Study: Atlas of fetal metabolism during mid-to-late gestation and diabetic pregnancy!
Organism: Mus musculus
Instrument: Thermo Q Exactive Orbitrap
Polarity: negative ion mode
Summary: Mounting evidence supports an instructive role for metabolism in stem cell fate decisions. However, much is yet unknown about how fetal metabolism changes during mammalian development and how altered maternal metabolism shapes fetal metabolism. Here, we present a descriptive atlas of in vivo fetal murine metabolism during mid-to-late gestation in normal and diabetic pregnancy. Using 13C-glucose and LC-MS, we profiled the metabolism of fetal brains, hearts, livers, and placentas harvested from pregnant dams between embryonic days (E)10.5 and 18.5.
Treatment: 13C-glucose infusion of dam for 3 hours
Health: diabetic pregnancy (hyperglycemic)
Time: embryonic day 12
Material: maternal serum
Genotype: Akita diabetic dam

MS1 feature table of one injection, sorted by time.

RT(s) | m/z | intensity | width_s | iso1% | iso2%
602 | 661.094 | 6.6e4 | 16 | - | -
602 | 741.064 | 5.0e4 | 9 | - | -
602 | 757.999 | 4.1e4 | 13 | - | -
602 | 649.092 | 3.4e4 | 13 | - | -
602 | 185.026 | 3.3e4 | 30 | - | -
602 | 113.023 | 2.6e4 | 387 | - | -
602 | 89.041 | 2.5e4 | 387 | - | -
602 | 250.144 | 2.4e4 | 384 | - | -
602 | 94.989 | 2.3e4 | 88 | - | -
602 | 96.943 | 2.2e4 | 70 | - | -
602 | 279.232 | 2.1e4 | 81 | - | -
602 | 95.004 | 1.7e4 | 16 | - | -
605 | 307.077 | 5.2e5 | 16 | 11 | -
605 | 209.029 | 3.0e5 | 35 | 8 | -
605 | 525.940 | 1.5e5 | 19 | - | -
605 | 165.039 | 1.2e5 | 26 | - | -
605 | 433.010 | 1.2e5 | 13 | 23 | -
605 | 182.954 | 8.6e4 | 53 | - | -
605 | 467.956 | 7.1e4 | 19 | - | -
605 | 190.034 | 5.6e4 | 22 | - | -
605 | 146.044 | 5.5e4 | 19 | - | -
605 | 509.003 | 5.3e4 | 16 | - | -
605 | 130.086 | 5.0e4 | 232 | - | -
605 | 336.035 | 2.9e4 | 19 | - | -
605 | 182.976 | 2.3e4 | 40 | - | -
605 | 119.033 | 2.0e4 | 377 | - | -
605 | 524.137 | 1.9e4 | 13 | - | -
605 | 159.065 | 1.7e4 | 384 | - | -
605 | 312.007 | 1.3e4 | 13 | - | -
608 | 194.945 | 3.8e5 | 16 | - | -
608 | 174.945 | 1.9e5 | 16 | - | -
608 | 216.927 | 1.3e5 | 16 | - | -
608 | 254.912 | 1.1e5 | 16 | - | -
608 | 176.934 | 1.0e5 | 19 | - | -
608 | 308.056 | 8.3e4 | 19 | - | -
608 | 448.987 | 7.4e4 | 13 | - | -
608 | 170.995 | 7.4e4 | 26 | - | -
608 | 236.022 | 7.2e4 | 16 | - | -
608 | 172.956 | 6.1e4 | 23 | - | -
608 | 547.921 | 5.7e4 | 13 | - | -
608 | 103.997 | 5.4e4 | 53 | - | -
608 | 314.904 | 5.1e4 | 13 | - | -
608 | 530.986 | 4.4e4 | 13 | - | -
608 | 367.008 | 4.0e4 | 37 | - | -
608 | 252.923 | 3.9e4 | 13 | - | -
608 | 292.922 | 3.9e4 | 16 | - | -
608 | 182.996 | 3.6e4 | 23 | - | -
608 | 184.932 | 3.6e4 | 70 | - | -
608 | 368.007 | 3.6e4 | 37 | - | -
608 | 182.928 | 3.5e4 | 23 | - | -
608 | 179.054 | 3.5e4 | 394 | - | -
608 | 405.054 | 3.3e4 | 13 | - | -
608 | 307.150 | 3.1e4 | 26 | - | -
608 | 375.025 | 2.8e4 | 13 | - | -
608 | 454.992 | 2.6e4 | 13 | - | -
608 | 94.969 | 2.2e4 | 47 | - | -
608 | 140.070 | 2.1e4 | 297 | - | -
608 | 585.952 | 1.9e4 | 30 | - | -
608 | 390.979 | 1.9e4 | 13 | - | -
611 | 369.004 | 3.5e5 | 40 | 16 | 7
611 | 351.055 | 2.9e5 | 16 | 24 | 13
611 | 118.950 | 1.2e5 | 16 | - | -
611 | 186.963 | 7.3e4 | 16 | - | -
611 | 158.942 | 6.9e4 | 16 | - | -
611 | 329.046 | 6.6e4 | 13 | - | -
611 | 136.960 | 6.0e4 | 16 | - | -
611 | 122.966 | 4.5e4 | 20 | - | -
611 | 210.971 | 4.1e4 | 16 | - | -
611 | 259.012 | 4.0e4 | 19 | - | -
611 | 198.953 | 3.2e4 | 16 | - | -
611 | 254.936 | 3.2e4 | 23 | - | -
611 | 206.045 | 3.0e4 | 13 | - | -
611 | 180.951 | 3.0e4 | 16 | - | -
611 | 200.985 | 2.7e4 | 13 | - | -
611 | 254.248 | 2.5e4 | 320 | - | -
611 | 250.036 | 1.9e4 | 13 | - | -
611 | 71.012 | 1.8e4 | 381 | - | -
611 | 202.941 | 1.5e4 | 13 | - | -
611 | 137.026 | 1.3e4 | 317 | - | -
611 | 160.948 | 1.2e4 | 13 | - | -
614 | 611.142 | 2.2e5 | 16 | 27 | -
614 | 270.924 | 1.4e5 | 17 | - | -
614 | 261.001 | 9.4e4 | 23 | - | -
614 | 257.990 | 8.1e4 | 27 | - | -
614 | 305.068 | 6.6e4 | 13 | - | -
614 | 314.894 | 5.5e4 | 14 | - | -
614 | 288.949 | 4.2e4 | 13 | - | -
614 | 94.991 | 3.4e4 | 20 | - | -
614 | 365.017 | 2.1e4 | 13 | - | -
614 | 113.059 | 1.7e4 | 374 | - | -
614 | 118.903 | 1.2e4 | 371 | - | -
618 | 194.934 | 4.2e5 | 30 | - | -
618 | 216.917 | 1.7e5 | 14 | - | -
618 | 365.118 | 1.4e5 | 20 | - | -
618 | 166.974 | 8.4e4 | 20 | - | -
618 | 175.023 | 7.4e4 | 23 | - | -
618 | 252.914 | 7.3e4 | 20 | - | -
618 | 272.913 | 6.7e4 | 14 | - | -
618 | 184.966 | 5.3e4 | 37 | - | -
618 | 432.999 | 5.0e4 | 24 | - | -
618 | 218.943 | 4.2e4 | 24 | - | -
618 | 296.920 | 3.2e4 | 24 | - | -
618 | 79.955 | 3.2e4 | 20 | - | -
618 | 306.996 | 3.0e4 | 17 | - | -
618 | 182.979 | 2.9e4 | 23 | - | -
618 | 374.897 | 2.7e4 | 24 | - | -
618 | 254.873 | 2.5e4 | 27 | - | -
618 | 358.954 | 2.3e4 | 20 | - | -
618 | 88.002 | 1.5e4 | 370 | - | -
618 | 236.172 | 1.5e4 | 34 | - | -
618 | 356.886 | 1.5e4 | 24 | - | -
621 | 174.936 | 4.0e5 | 27 | - | -
621 | 96.948 | 2.2e5 | 14 | - | -
621 | 194.895 | 2.2e5 | 13 | - | -
621 | 96.933 | 1.6e5 | 10 | - | -
621 | 411.018 | 1.4e5 | 24 | 30 | 22
621 | 264.941 | 1.2e5 | 14 | - | -
621 | 254.903 | 1.1e5 | 27 | - | -
621 | 96.962 | 1.1e5 | 14 | - | -
621 | 96.954 | 9.9e4 | 21 | - | -
621 | 426.994 | 8.8e4 | 24 | - | -
621 | 194.995 | 7.4e4 | 17 | - | -
621 | 525.930 | 5.8e4 | 20 | - | -
621 | 96.953 | 4.6e4 | 13 | - | -
621 | 96.954 | 4.2e4 | 21 | - | -
621 | 482.959 | 3.2e4 | 20 | - | -
621 | 182.973 | 3.1e4 | 384 | - | -
621 | 93.033 | 3.0e4 | 387 | - | -
621 | 530.965 | 2.5e4 | 20 | - | -
621 | 282.952 | 2.2e4 | 21 | - | -
621 | 246.960 | 2.2e4 | 282 | - | -
621 | 175.936 | 1.9e4 | 21 | - | -
621 | 182.949 | 1.8e4 | 23 | - | -
621 | 644.913 | 1.7e4 | 13 | - | -
625 | 195.925 | 4.3e5 | 17 | - | -
625 | 138.969 | 1.9e5 | 17 | - | -
625 | 176.915 | 1.8e5 | 17 | - | -
625 | 254.893 | 1.6e5 | 17 | - | -
625 | 97.958 | 1.5e5 | 17 | - | -
625 | 412.840 | 1.2e5 | 17 | - | -
625 | 292.894 | 1.0e5 | 14 | - | -
625 | 330.849 | 8.8e4 | 17 | - | -
625 | 182.971 | 8.8e4 | 394 | - | -
625 | 508.983 | 6.1e4 | 17 | - | -
625 | 314.863 | 6.0e4 | 17 | - | -
625 | 79.955 | 5.5e4 | 17 | - | -
625 | 198.917 | 5.3e4 | 30 | - | -
625 | 244.963 | 5.1e4 | 400 | - | -
625 | 198.926 | 4.2e4 | 17 | - | -
625 | 412.852 | 4.2e4 | 20 | - | -
625 | 450.797 | 4.0e4 | 14 | - | -
625 | 524.961 | 3.9e4 | 17 | - | -
625 | 236.882 | 3.9e4 | 14 | - | -
625 | 218.912 | 3.6e4 | 20 | - | -
625 | 622.929 | 3.4e4 | 14 | - | -
625 | 623.899 | 3.3e4 | 17 | - | -
625 | 525.961 | 3.2e4 | 14 | - | -
625 | 330.840 | 3.1e4 | 17 | - | -
625 | 171.065 | 3.0e4 | 387 | - | -
625 | 259.838 | 2.9e4 | 14 | - | -
625 | 436.819 | 2.8e4 | 13 | - | -
625 | 131.023 | 2.7e4 | 24 | - | -
625 | 623.931 | 2.7e4 | 14 | - | -
625 | 249.149 | 2.6e4 | 37 | - | -
625 | 441.959 | 2.3e4 | 20 | - | -
625 | 352.870 | 2.3e4 | 14 | - | -
625 | 721.867 | 2.2e4 | 17 | - | -
625 | 256.889 | 2.1e4 | 14 | - | -
625 | 414.837 | 2.1e4 | 14 | - | -
625 | 127.075 | 2.0e4 | 250 | - | -
625 | 197.921 | 2.0e4 | 14 | - | -
625 | 315.875 | 1.9e4 | 14 | - | -
625 | 216.943 | 1.9e4 | 14 | - | -
625 | 158.125 | 1.8e4 | 378 | - | -
625 | 546.945 | 1.7e4 | 24 | - | -
625 | 742.879 | 1.6e4 | 14 | - | -
625 | 529.125 | 1.5e4 | 14 | - | -
625 | 143.011 | 1.4e4 | 43 | - | -
628 | 336.857 | 3.4e5 | 20 | - | -
628 | 96.970 | 2.2e5 | 14 | - | -
628 | 96.948 | 2.0e5 | 14 | - | -
628 | 194.898 | 2.0e5 | 14 | - | -
628 | 232.882 | 1.6e5 | 24 | - | -
628 | 434.823 | 1.6e5 | 17 | - | -
628 | 218.904 | 1.5e5 | 20 | - | -
628 | 406.013 | 1.3e5 | 20 | - | -
628 | 316.871 | 1.1e5 | 17 | - | -
628 | 182.990 | 1.1e5 | 113 | - | -
628 | 195.000 | 1.0e5 | 17 | - | -
628 | 183.997 | 9.9e4 | 34 | - | -
628 | 456.805 | 8.3e4 | 20 | - | -
628 | 503.980 | 7.1e4 | 17 | - | -
628 | 466.970 | 6.5e4 | 20 | - | -
628 | 352.831 | 6.1e4 | 20 | - | -
628 | 338.853 | 4.9e4 | 20 | - | -
628 | 196.884 | 4.0e4 | 20 | - | -
628 | 182.930 | 3.9e4 | 30 | - | -
628 | 184.988 | 3.5e4 | 113 | - | -
628 | 488.952 | 3.4e4 | 20 | - | -
628 | 428.816 | 3.1e4 | 14 | - | -
628 | 374.841 | 2.8e4 | 14 | - | -
628 | 374.851 | 2.5e4 | 17 | - | -
628 | 196.893 | 2.3e4 | 33 | - | -
628 | 472.779 | 2.1e4 | 14 | - | -
628 | 316.879 | 2.1e4 | 17 | - | -
628 | 120.936 | 1.8e4 | 20 | - | -
628 | 408.008 | 1.6e4 | 34 | - | -
628 | 472.818 | 1.5e4 | 14 | - | -
628 | 510.982 | 1.4e4 | 17 | - | -
628 | 141.090 | 1.4e4 | 370 | - | -
628 | 155.106 | 1.3e4 | 43 | - | -
628 | 310.042 | 1.3e4 | 20 | - | -
628 | 187.096 | 1.2e4 | 30 | - | -
628 | 137.034 | 1.2e4 | 361 | - | -
631 | 173.033 | 6.6e4 | 17 | - | -
631 | 275.016 | 4.4e4 | 20 | - | -
631 | 173.070 | 4.1e4 | 13 | - | -
631 | 134.914 | 3.8e4 | 24 | - | -
631 | 427.994 | 3.6e4 | 34 | - | -
631 | 171.101 | 3.5e4 | 390 | - | -
631 | 294.885 | 2.9e4 | 20 | - | -
631 | 217.907 | 2.7e4 | 20 | - | -
631 | 136.951 | 2.6e4 | 24 | - | -
631 | 358.839 | 2.4e4 | 20 | - | -
631 | 96.963 | 2.3e4 | 17 | - | -
631 | 180.941 | 2.0e4 | 24 | - | -
631 | 124.039 | 2.0e4 | 384 | - | -
631 | 96.978 | 1.5e4 | 83 | - | -
631 | 185.117 | 1.2e4 | 30 | - | -
635 | 118.940 | 4.1e5 | 27 | - | -
635 | 85.028 | 2.8e5 | 30 | 14 | 4
635 | 176.018 | 2.5e5 | 20 | 11 | -
635 | 308.047 | 1.3e5 | 31 | - | -
635 | 238.890 | 9.7e4 | 24 | - | -
635 | 258.990 | 8.6e4 | 24 | - | -
635 | 158.933 | 8.5e4 | 17 | - | -
635 | 132.028 | 7.8e4 | 20 | - | -
635 | 442.015 | 5.5e4 | 20 | - | -
635 | 314.885 | 5.0e4 | 27 | - | -
635 | 238.899 | 4.5e4 | 13 | - | -
635 | 394.965 | 4.3e4 | 20 | - | -
635 | 254.864 | 1.9e4 | 20 | - | -
635 | 174.907 | 1.8e4 | 24 | - | -
635 | 144.109 | 1.4e4 | 201 | - | -
638 | 288.986 | 6.3e5 | 14 | 18 | -
638 | 182.937 | 1.1e5 | 66 | - | -
638 | 182.897 | 9.5e4 | 43 | - | -
638 | 172.984 | 6.4e4 | 17 | - | -
638 | 173.066 | 2.3e4 | 13 | - | -
638 | 128.979 | 2.3e4 | 13 | - | -
638 | 111.018 | 2.0e4 | 380 | - | -
638 | 396.966 | 1.6e4 | 17 | - | -
638 | 398.967 | 1.5e4 | 14 | - | -
638 | 126.054 | 1.3e4 | 358 | - | -
638 | 226.953 | 1.2e4 | 37 | - | -
642 | 310.968 | 4.0e5 | 14 | - | -
642 | 190.999 | 4.8e4 | 30 | - | -
642 | 408.943 | 3.7e4 | 17 | - | -
642 | 130.049 | 2.7e4 | 390 | - | -
642 | 527.059 | 1.8e4 | 27 | - | -
642 | 128.070 | 1.8e4 | 34 | - | -
642 | 110.976 | 1.8e4 | 17 | - | -
642 | 152.070 | 1.2e4 | 357 | - | -
645 | 190.987 | 5.7e5 | 17 | - | -
645 | 191.007 | 2.4e5 | 24 | 15 | -
645 | 372.969 | 2.4e5 | 24 | 19 | 11
645 | 190.993 | 1.8e5 | 23 | - | -
645 | 191.052 | 1.6e5 | 17 | 23 | 42
645 | 505.077 | 9.7e4 | 20 | 41 | -
645 | 371.973 | 6.6e4 | 20 | - | -
645 | 330.951 | 5.4e4 | 20 | - | -
645 | 312.941 | 5.0e4 | 20 | - | -
645 | 411.028 | 4.0e4 | 37 | - | -
645 | 450.946 | 3.9e4 | 17 | - | -
645 | 135.043 | 3.5e4 | 394 | - | -
645 | 500.082 | 2.9e4 | 20 | - | -
645 | 228.203 | 2.1e4 | 184 | - | -
645 | 91.030 | 2.0e4 | 381 | - | -
645 | 193.106 | 1.8e4 | 381 | - | -
645 | 142.086 | 1.4e4 | 120 | - | -
649 | 87.007 | 5.0e5 | 20 | - | -
649 | 294.992 | 4.9e5 | 20 | 15 | 9
649 | 408.036 | 1.4e5 | 17 | 31 | 11
649 | 192.031 | 1.3e5 | 20 | - | -
649 | 293.996 | 1.2e5 | 20 | - | -
649 | 217.014 | 1.2e5 | 20 | 22 | -
649 | 619.036 | 1.2e5 | 17 | 61 | 32
649 | 421.001 | 1.2e5 | 17 | 42 | -
649 | 503.005 | 1.2e5 | 17 | 31 | 19
649 | 192.012 | 1.1e5 | 20 | - | -
649 | 147.028 | 9.6e4 | 20 | - | -
649 | 524.986 | 7.7e4 | 17 | 33 | 20
649 | 402.105 | 7.2e4 | 23 | 28 | -
649 | 182.969 | 6.5e4 | 120 | - | -
649 | 425.001 | 6.0e4 | 14 | - | -
649 | 114.017 | 5.7e4 | 20 | - | -
649 | 406.990 | 5.3e4 | 14 | - | -
649 | 95.005 | 4.7e4 | 14 | - | -
649 | 407.003 | 4.5e4 | 17 | - | -
649 | 250.985 | 4.0e4 | 20 | - | -
649 | 616.113 | 3.9e4 | 17 | - | -
649 | 619.989 | 3.6e4 | 20 | - | -
649 | 214.985 | 3.5e4 | 14 | - | -
649 | 374.958 | 3.5e4 | 17 | - | -
649 | 154.997 | 3.3e4 | 14 | - | -
649 | 288.995 | 2.9e4 | 17 | - | -
649 | 216.019 | 2.8e4 | 17 | - | -
649 | 526.948 | 2.8e4 | 14 | - | -
649 | 130.997 | 2.6e4 | 17 | - | -
649 | 717.007 | 2.5e4 | 14 | - | -
649 | 84.020 | 2.5e4 | 17 | - | -
649 | 622.959 | 2.4e4 | 17 | - | -
649 | 216.010 | 2.4e4 | 31 | - | -
649 | 128.010 | 2.3e4 | 17 | - | -
649 | 182.998 | 2.3e4 | 64 | - | -
649 | 298.002 | 2.0e4 | 17 | - | -
649 | 312.983 | 1.9e4 | 31 | - | -
649 | 166.065 | 1.5e4 | 93 | - | -
649 | 127.013 | 1.3e4 | 83 | - | -
649 | 123.043 | 1.2e4 | 44 | - | -
652 | 213.000 | 5.3e5 | 37 | 19 | 7
652 | 190.949 | 4.4e5 | 20 | 18 | 8
652 | 212.988 | 2.4e5 | 20 | - | -
652 | 230.998 | 1.8e5 | 20 | 14 | 12
652 | 427.008 | 1.3e5 | 20 | 28 | 14
652 | 405.015 | 1.0e5 | 14 | - | -
652 | 101.023 | 7.7e4 | 353 | - | -
652 | 408.954 | 6.4e4 | 24 | - | -
652 | 175.023 | 5.9e4 | 17 | - | -
652 | 169.011 | 4.3e4 | 27 | - | -
652 | 338.987 | 4.0e4 | 27 | - | -
652 | 96.007 | 3.8e4 | 391 | - | -
652 | 521.054 | 3.6e4 | 23 | - | -
652 | 478.959 | 2.8e4 | 17 | - | -
652 | 312.953 | 1.7e4 | 27 | - | -
652 | 110.023 | 1.5e4 | 218 | - | -
652 | 163.060 | 1.2e4 | 80 | - | -
655 | 264.951 | 2.5e5 | 48 | 10 | 9
655 | 191.086 | 2.3e5 | 17 | 20 | 28
655 | 189.123 | 8.8e4 | 20 | - | -
655 | 228.974 | 6.3e4 | 37 | - | -
655 | 191.990 | 5.9e4 | 20 | - | -
655 | 267.961 | 5.9e4 | 45 | - | -
655 | 448.990 | 2.7e4 | 20 | - | -
655 | 442.982 | 2.0e4 | 20 | - | -
655 | 370.943 | 1.9e4 | 41 | - | -
655 | 362.927 | 1.2e4 | 27 | - | -
659 | 310.977 | 2.1e5 | 37 | 19 | -
659 | 234.982 | 1.4e5 | 41 | 17 | -
659 | 182.955 | 8.5e4 | 208 | - | -
659 | 332.959 | 7.9e4 | 31 | 21 | -
659 | 252.981 | 3.4e4 | 45 | - | -
659 | 424.088 | 3.2e4 | 41 | - | -
659 | 184.951 | 2.7e4 | 331 | - | -
659 | 250.956 | 2.6e4 | 48 | - | -
659 | 186.113 | 1.8e4 | 17 | - | -
659 | 347.066 | 1.5e4 | 14 | - | -
659 | 367.059 | 1.2e4 | 17 | - | -
662 | 131.081 | 2.9e5 | 20 | 7 | -
662 | 78.957 | 8.7e4 | 100 | - | -
662 | 345.077 | 2.8e4 | 14 | - | -
662 | 461.118 | 2.0e4 | 17 | - | -
662 | 220.146 | 1.8e4 | 324 | - | -
662 | 348.933 | 1.6e4 | 38 | - | -
662 | 367.071 | 1.4e4 | 14 | - | -
665 | 251.040 | 8.3e4 | 21 | - | -
665 | 171.074 | 4.5e4 | 17 | - | -
665 | 273.022 | 2.5e4 | 17 | - | -
665 | 430.935 | 1.9e4 | 24 | - | -
665 | 313.015 | 1.3e4 | 17 | - | -
665 | 525.939 | 1.3e4 | 59 | - | -
665 | 314.904 | 1.3e4 | 76 | - | -
665 | 384.909 | 1.3e4 | 35 | - | -
669 | 117.018 | 6.6e4 | 132 | - | -
669 | 274.975 | 3.4e4 | 28 | - | -
669 | 354.941 | 2.0e4 | 31 | - | -
669 | 184.895 | 2.0e4 | 39 | - | -
672 | 182.899 | 5.9e4 | 21 | - | -
672 | 190.950 | 4.1e4 | 17 | - | -
672 | 335.033 | 2.5e4 | 56 | - | -
672 | 336.886 | 1.3e4 | 32 | - | -
676 | 183.029 | 9.0e4 | 46 | - | -
676 | 94.991 | 6.7e4 | 58 | - | -
676 | 185.027 | 3.0e4 | 69 | - | -
676 | 187.119 | 2.6e4 | 21 | - | -
676 | 467.955 | 1.7e4 | 56 | - | -
679 | 216.927 | 7.3e4 | 86 | - | -
679 | 308.056 | 6.8e4 | 93 | - | -
679 | 521.981 | 4.4e4 | 25 | - | -
679 | 176.934 | 3.3e4 | 110 | - | -
679 | 286.933 | 3.3e4 | 83 | - | -
679 | 129.999 | 1.5e4 | 370 | - | -
679 | 261.006 | 1.5e4 | 18 | - | -
679 | 399.030 | 1.2e4 | 14 | - | -
683 | 159.112 | 1.2e5 | 21 | - | -
683 | 174.945 | 1.2e5 | 86 | - | -
683 | 279.071 | 6.5e4 | 21 | - | -
683 | 386.032 | 5.0e4 | 18 | - | -
683 | 199.105 | 3.7e4 | 21 | - | -
683 | 301.053 | 2.7e4 | 18 | - | -
